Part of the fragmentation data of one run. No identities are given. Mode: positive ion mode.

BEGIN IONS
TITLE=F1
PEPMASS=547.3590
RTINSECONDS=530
83.0489 2
127.0512 3
136.1228 2
184.0699 2
200.0705 2
209.0804 4
211.0850 2
212.0929 2
218.0827 3
236.0947 2
247.0496 3
256.1200 3
261.1655 4
273.1100 2
286.1826 3
288.1927 3
335.1956 2
336.6582 2
337.2737 2
345.2686 2
375.1718 2
390.1823 2
406.7266 2
479.3423 2
528.3250 2
545.3434 4
545.4067 3
547.3585 100
END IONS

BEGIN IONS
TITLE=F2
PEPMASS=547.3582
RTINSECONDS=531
97.1074 2
102.0638 2
146.0604 2
170.0948 2
177.1222 3
184.0719 2
186.9949 2
188.0730 2
194.0831 2
210.0799 4
210.1137 2
211.0870 3
232.0618 4
236.0948 4
237.0969 2
248.1183 3
260.1624 4
288.1988 2
335.1207 2
375.2214 2
489.3965 2
518.3234 2
523.7982 2
528.4073 2
545.2540 2
545.3436 3
545.3789 3
547.3597 100
END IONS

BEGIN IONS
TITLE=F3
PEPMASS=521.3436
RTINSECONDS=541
95.0868 2
120.0815 2
165.0884 2
209.1180 2
237.1460 8
238.1528 2
265.1786 2
307.1881 24
308.1909 3
325.2018 3
351.2136 16
352.2097 2
353.2230 2
370.3186 2
379.2448 41
380.2474 12
407.2726 2
408.2667 2
440.3098 2
453.3540 2
471.3671 3
483.3742 2
500.3720 2
501.3791 6
502.3847 3
519.2598 8
519.3878 3
521.3436 100
END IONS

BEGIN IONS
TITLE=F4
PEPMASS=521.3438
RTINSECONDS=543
120.0792 3
158.0825 2
165.0881 3
237.1474 3
238.1102 2
269.1309 2
307.1905 7
308.1888 3
323.1796 3
325.2014 2
333.2039 3
351.2137 21
352.2170 3
363.2533 3
364.2589 2
379.2448 22
380.2492 6
407.2768 2
408.2811 2
453.3548 3
476.4290 1
483.3609 2
501.3122 2
501.3752 7
502.3901 2
519.2639 7
519.3848 2
521.3434 100
END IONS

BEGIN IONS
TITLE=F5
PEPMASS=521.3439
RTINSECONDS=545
121.0625 3
181.0832 3
183.0986 5
210.0821 2
211.0943 7
237.1456 4
260.1656 3
279.1548 4
305.1771 3
307.1905 5
313.2699 8
323.1867 6
333.2027 6
351.2146 12
352.2189 5
362.2351 3
379.2472 18
380.2503 5
381.2610 3
407.2779 7
471.3711 3
483.3632 5
501.3759 12
502.3769 3
508.4279 3
519.2582 11
519.3888 3
521.3431 100
END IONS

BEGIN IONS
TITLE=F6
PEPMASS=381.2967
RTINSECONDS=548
107.0474 7
109.1001 8
147.0801 9
157.0717 9
157.0993 8
159.0679 27
160.0739 14
163.1452 7
172.0221 9
172.0750 66
179.1037 15
179.8865 8
181.0199 10
183.0844 9
184.0785 7
184.9873 8
186.0919 13
212.1019 8
223.0550 7
242.1908 9
256.1655 8
265.0633 9
270.2042 11
279.2112 9
291.2138 11
339.3413 8
379.3215 10
381.2985 100
END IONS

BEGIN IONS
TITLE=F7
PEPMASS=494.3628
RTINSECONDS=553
156.0851 2
211.0871 3
212.1009 2
214.1231 3
237.1076 2
251.0478 2
363.1749 3
460.3263 3
462.3336 2
476.3521 73
477.3552 20
478.3568 6
494.3626 100
END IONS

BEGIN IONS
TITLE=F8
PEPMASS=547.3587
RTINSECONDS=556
181.0791 2
183.1001 4
205.0794 3
211.0901 3
212.0977 2
233.1126 22
245.1456 2
260.1642 3
263.1606 5
267.1230 4
307.1870 11
308.1929 3
333.2014 4
339.2926 3
367.2108 2
375.2175 3
377.1863 2
377.2314 5
387.2505 6
388.2609 2
405.2604 43
406.2620 11
407.2656 4
433.2511 3
545.3477 2
545.3823 4
545.4160 4
547.3586 100
END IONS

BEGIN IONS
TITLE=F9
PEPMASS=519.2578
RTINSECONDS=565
95.0838 2
111.0799 2
125.0917 3
147.0698 2
147.1138 2
214.1437 2
222.1491 2
242.1508 2
258.1485 2
260.1646 4
261.1642 3
261.2440 2
266.1519 2
308.1216 2
315.1196 2
325.1956 2
347.1913 2
363.1688 4
364.1698 2
403.3304 2
463.3043 2
477.5107 2
500.3651 4
501.3703 2
503.2248 2
517.2471 2
517.3781 2
519.2560 100
END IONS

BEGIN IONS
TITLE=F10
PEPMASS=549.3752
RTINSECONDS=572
98.0597 4
116.0718 2
161.1305 1
165.0886 4
183.0995 1
211.0911 2
211.1326 1
212.0966 4
237.1459 4
252.2663 1
260.1638 1
264.2685 7
270.1719 2
278.2830 1
282.2819 1
335.2191 17
336.2269 2
337.2384 1
353.2300 1
361.2379 2
378.3011 1
379.2460 19
380.2478 3
381.2596 2
407.2767 19
408.2808 6
547.3690 2
549.3753 100
END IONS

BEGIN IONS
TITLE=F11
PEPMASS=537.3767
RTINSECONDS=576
163.1118 6
258.1467 8
259.1535 6
260.1648 46
261.1676 11
264.2689 18
282.2820 11
284.2982 14
288.1949 9
299.3037 9
321.1980 7
322.2068 6
349.2393 9
363.1730 24
364.1753 11
367.2458 8
377.2649 8
379.2462 12
382.2617 7
395.2736 13
441.2174 14
497.2773 100
498.2806 22
499.2876 11
522.3969 7
535.2343 6
535.3621 17
537.3758 61
END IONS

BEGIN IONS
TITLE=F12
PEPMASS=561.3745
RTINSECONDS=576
123.0845 2
188.1013 3
211.0903 3
215.1530 2
247.1301 2
249.1068 10
264.2653 4
273.2064 3
284.1654 8
286.1821 3
287.1827 3
296.9134 3
302.1591 10
303.1588 3
305.1381 4
316.2263 3
403.2454 3
419.2768 3
431.3150 3
465.2826 2
497.3383 2
519.2611 41
520.2668 18
521.2728 4
525.8959 3
559.4384 5
559.5151 13
561.3756 100
END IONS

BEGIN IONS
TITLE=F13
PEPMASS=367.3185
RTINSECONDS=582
95.0860 7
109.1027 29
110.1040 6
151.0594 9
159.1198 10
171.1135 7
193.1946 6
209.0684 8
229.1417 6
232.0723 6
234.2311 6
263.2215 8
287.2715 7
287.8886 8
324.3330 7
338.3453 6
367.3185 100
END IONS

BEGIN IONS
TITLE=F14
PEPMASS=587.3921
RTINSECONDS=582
95.0854 13
188.0693 5
210.0837 9
227.0917 5
251.1285 21
252.1269 6
260.1679 5
274.1785 5
282.2797 5
304.2374 6
306.2827 8
307.1514 15
309.3271 5
312.1537 7
315.9277 5
327.1461 6
331.1305 5
339.2931 17
340.2987 7
407.2709 5
438.1912 5
500.3179 5
525.8937 7
529.8935 10
530.9023 13
548.6027 5
585.3830 12
587.3947 100
END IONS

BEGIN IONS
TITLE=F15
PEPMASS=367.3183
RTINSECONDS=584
82.0732 30
93.0687 42
95.0844 49
111.1137 32
124.8464 33
147.1224 43
150.1319 36
151.1462 43
159.1162 100
160.0690 40
165.0510 31
177.0156 38
181.0804 36
186.1308 34
193.0889 30
209.0769 37
274.2640 33
309.1692 31
327.1250 33
365.2430 32
367.3202 51
END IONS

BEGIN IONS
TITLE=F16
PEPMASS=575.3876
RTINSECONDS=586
97.1008 1
102.1271 1
165.0880 2
183.0995 1
211.1299 2
212.0930 2
236.0943 1
263.1588 5
264.1611 1
335.2174 18
336.2216 1
353.2292 3
361.2353 1
361.2736 1
387.2513 3
388.2563 2
389.2733 1
405.2588 26
406.2614 2
407.2680 1
415.2818 1
416.2870 1
433.2904 16
434.2932 6
435.3033 1
519.2628 1
573.4038 1
575.3884 100
END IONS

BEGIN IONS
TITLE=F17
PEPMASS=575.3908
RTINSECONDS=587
109.1022 2
183.0968 1
211.1301 2
233.1089 1
245.1423 1
263.1600 7
263.2177 1
264.1627 2
265.1668 1
335.2204 10
336.2245 3
353.2329 2
361.2331 1
379.2482 2
387.2503 5
390.2748 1
405.2597 11
406.2631 2
407.2709 3
415.2804 2
433.2916 29
434.2946 8
435.3033 2
519.2602 4
532.3216 1
573.3835 1
573.4440 1
575.3901 100
END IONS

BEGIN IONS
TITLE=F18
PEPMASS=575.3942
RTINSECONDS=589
83.0835 4
161.1340 5
183.1002 8
183.1970 6
198.0810 4
233.0761 4
233.1124 50
261.1411 17
263.1649 7
296.2023 4
333.2077 6
335.2215 7
361.2363 8
377.2290 6
379.2435 4
404.2495 7
405.2629 6
433.2925 20
434.2986 8
475.2577 5
488.2013 4
519.2599 4
531.3281 4
532.2622 5
562.3016 5
573.3787 5
573.4134 11
575.3911 100
END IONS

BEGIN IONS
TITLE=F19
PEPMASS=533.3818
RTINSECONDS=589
195.1000 9
211.0857 1
244.1355 3
251.0814 2
251.1268 3
252.0494 2
258.1540 2
265.0700 2
282.2772 2
307.1107 3
321.1262 4
322.1306 2
339.2891 3
363.1747 11
364.1738 2
377.1890 3
378.2024 3
419.2336 6
420.2390 3
433.2458 2
475.2964 3
476.2621 2
495.2687 2
495.3032 6
496.3047 3
531.3617 1
531.4149 2
533.3822 100
END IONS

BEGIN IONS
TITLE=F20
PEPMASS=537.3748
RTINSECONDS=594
183.0993 4
211.1293 3
256.1347 4
258.1491 11
260.1627 9
264.2681 6
281.2964 3
282.2785 10
283.2805 3
286.1818 4
299.3044 2
307.1097 5
308.1169 4
349.2343 19
350.2426 4
353.2314 9
363.1710 11
364.1763 5
377.2676 11
378.2692 4
381.2627 10
441.2111 3
442.2245 3
495.2623 3
497.2777 52
498.2803 11
499.2849 4
537.3747 100
END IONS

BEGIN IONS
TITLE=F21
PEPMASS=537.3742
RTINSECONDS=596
209.0716 6
252.0467 4
258.1463 26
259.1505 7
260.1638 19
261.1670 6
264.2667 8
281.2896 5
282.2785 11
286.1841 5
288.1902 4
299.3093 4
307.1052 6
363.1703 12
364.1763 8
365.1754 4
381.2657 5
420.2424 6
441.2124 10
497.2786 100
498.2811 24
499.2825 5
520.3403 4
522.3556 4
535.2371 3
535.3303 5
535.3912 5
537.3734 18
END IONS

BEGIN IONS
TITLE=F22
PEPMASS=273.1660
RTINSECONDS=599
123.0824 5
130.0656 5
144.9927 8
150.0658 6
159.0677 20
160.0665 6
172.0739 17
174.0520 10
175.0618 23
176.0614 6
186.0515 9
189.0671 6
211.0821 5
232.0647 10
273.1656 100
END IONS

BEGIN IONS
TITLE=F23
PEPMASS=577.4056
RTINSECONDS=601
115.0747 2
135.1136 2
157.0499 2
193.1209 2
219.1372 2
236.0939 2
239.1618 2
260.1672 3
295.2320 2
307.1845 2
319.1858 2
335.2232 2
361.2368 5
363.2518 13
364.2572 5
379.2467 4
380.2463 4
381.2556 3
389.2638 2
407.2760 25
408.2784 10
435.3081 6
436.3154 2
519.2680 3
575.4162 2
575.4671 2
575.4949 2
577.4072 100
END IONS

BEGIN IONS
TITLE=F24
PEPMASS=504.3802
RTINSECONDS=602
123.0391 2
137.1310 2
148.0838 2
149.0573 2
149.0930 2
159.1147 2
198.0893 5
210.0927 4
224.1077 3
227.0916 2
236.1018 2
248.2471 2
251.1310 2
262.1201 3
270.1841 2
311.2721 2
351.3076 2
369.3169 2
398.3164 3
433.2570 2
460.3569 3
470.3398 3
473.3356 2
478.3629 8
488.3523 36
489.3591 13
502.3838 4
504.3799 100
END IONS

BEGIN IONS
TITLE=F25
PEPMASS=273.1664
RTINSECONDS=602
100.0743 6
158.0558 6
159.0715 18
172.0779 10
174.0546 11
174.0849 6
175.0637 29
185.1222 6
186.0534 9
186.0855 7
188.0672 9
200.0705 6
200.1419 6
201.0754 10
202.0843 6
213.2060 6
232.0629 17
256.1337 6
258.1510 10
271.1962 5
273.1675 100
END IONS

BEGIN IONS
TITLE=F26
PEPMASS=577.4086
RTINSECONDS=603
135.1201 1
153.1255 1
165.0905 1
193.1224 2
211.1278 1
236.7580 1
237.1447 6
251.1238 1
265.1784 2
335.2209 5
336.2316 1
363.2500 11
364.2535 2
379.2452 2
380.2482 2
381.2657 2
389.2657 2
407.2780 33
408.2817 8
409.2829 1
435.3089 5
436.3180 1
519.2562 3
520.2725 2
575.3870 1
575.4603 2
575.5057 2
577.4075 100
END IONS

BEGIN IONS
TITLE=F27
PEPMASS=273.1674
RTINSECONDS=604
128.0452 7
146.0623 18
150.1030 7
159.0654 19
160.0722 14
168.0850 9
172.0764 10
173.0873 15
175.0360 7
175.0640 27
186.0556 18
186.0903 8
188.0729 26
210.0803 7
232.0591 22
234.0609 12
271.3210 7
273.1684 100
END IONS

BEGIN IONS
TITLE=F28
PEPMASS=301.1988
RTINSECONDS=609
81.0693 7
86.0597 7
95.0858 6
97.1000 5
132.0432 6
146.0645 10
149.1325 7
186.0556 6
194.0730 6
202.0885 6
203.1801 7
219.1247 6
286.1782 6
301.1970 100
END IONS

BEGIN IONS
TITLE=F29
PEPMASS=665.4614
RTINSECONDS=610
165.0897 3
211.1347 2
276.1583 1
307.1877 5
325.2015 4
326.2022 4
335.2215 9
353.2298 14
354.2327 4
363.2530 4
381.2649 16
382.2687 1
449.2927 2
467.2982 2
477.3169 14
478.3240 3
495.2709 2
495.3291 5
496.2734 2
496.3368 3
505.3528 11
506.3624 2
507.3411 2
523.3619 18
524.3691 6
645.4734 2
663.4495 3
665.4609 100
END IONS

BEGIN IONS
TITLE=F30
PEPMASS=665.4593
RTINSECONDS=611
128.0719 2
165.0944 3
183.0995 4
307.1911 9
308.1935 2
325.1953 3
335.2212 7
336.2241 2
353.2288 18
354.2359 4
363.2560 6
381.2643 13
449.2878 4
477.3161 10
495.2668 4
495.3281 3
496.2718 2
497.3294 2
505.3534 11
506.3523 2
523.3632 12
524.3667 11
551.3295 3
552.3347 2
596.4633 2
663.4396 3
663.4691 5
665.4606 100
END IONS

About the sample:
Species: Pseudomonas aeruginosa
Mass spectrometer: impact
This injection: porcine gastric mucin % w/v: 1; setting: static 24-well plate, 37 C; medium: ASMDM artificial sputum medium; time: 72 h; strain: PAO1
Project: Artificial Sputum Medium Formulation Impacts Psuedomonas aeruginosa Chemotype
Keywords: artificial sputum medium, ASM, Biofilm
